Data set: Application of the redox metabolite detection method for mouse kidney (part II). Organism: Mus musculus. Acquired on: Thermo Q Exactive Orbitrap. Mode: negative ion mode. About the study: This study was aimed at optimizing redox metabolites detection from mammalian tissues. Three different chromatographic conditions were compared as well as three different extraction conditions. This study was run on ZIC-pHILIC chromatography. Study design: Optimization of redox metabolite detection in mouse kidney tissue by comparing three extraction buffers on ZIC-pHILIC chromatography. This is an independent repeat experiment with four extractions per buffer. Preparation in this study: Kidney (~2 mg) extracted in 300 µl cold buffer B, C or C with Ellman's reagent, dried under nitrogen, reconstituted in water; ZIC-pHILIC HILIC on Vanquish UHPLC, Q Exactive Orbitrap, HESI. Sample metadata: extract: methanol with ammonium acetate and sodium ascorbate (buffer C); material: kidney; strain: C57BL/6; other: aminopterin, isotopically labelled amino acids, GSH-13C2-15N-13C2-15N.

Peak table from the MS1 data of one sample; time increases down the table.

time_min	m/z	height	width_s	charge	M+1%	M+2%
8.78	94.993	8.2e4	40	-	-	-
8.80	365.053	4.1e5	12	1	15	-
8.80	362.078	3.5e5	8	-	-	-
8.80	406.737	2.3e5	9	-	-	-
8.81	331.555	5.7e5	11	2	28	-
8.81	486.056	4.0e5	11	-	-	-
8.81	163.074	3.9e5	13	-	-	-
8.81	288.120	3.4e5	12	1	18	-
8.81	384.051	2.4e5	28	-	-	-
8.81	145.992	2.3e5	10	-	-	-
8.81	458.091	1.3e5	13	-	-	-
8.81	112.052	1.0e5	6	-	-	-
8.81	128.997	8.7e4	34	-	-	-
8.81	409.112	8.1e4	3	-	-	-
8.81	274.177	8.0e4	6	-	-	-
8.83	296.025	4.7e5	17	-	-	-
8.83	263.071	1.3e5	8	-	-	-
8.83	231.099	7.7e4	10	-	-	-
8.83	366.068	3.6e5	7	-	-	-
8.83	665.123	3.2e5	13	1	19	-
8.83	152.044	3.1e5	7	-	-	-
8.83	321.047	2.4e5	13	-	-	-
8.83	180.060	2.3e5	22	-	-	-
8.83	310.724	2.2e5	8	-	-	-
8.83	87.045	2.2e5	127	-	-	-
8.83	273.007	2.1e5	13	-	-	-
8.83	611.112	2.0e5	10	-	-	-
8.83	234.697	1.3e5	7	-	-	-
8.83	376.042	1.2e5	6	-	-	-
8.83	392.064	9.8e4	4	-	-	-
8.83	324.058	9.6e4	6	-	-	-
8.83	422.144	9.2e4	4	-	-	-
8.83	390.049	9.2e4	7	-	-	-
8.83	323.062	9.1e4	7	-	-	-
8.83	220.028	9.1e4	4	-	-	-
8.83	134.047	8.5e4	6	-	-	-
8.83	454.110	8.1e4	12	-	-	-
8.85	234.008	6.6e5	19	-	-	-
8.85	411.165	3.5e5	7	-	-	-
8.86	216.051	5.2e5	12	-	-	-
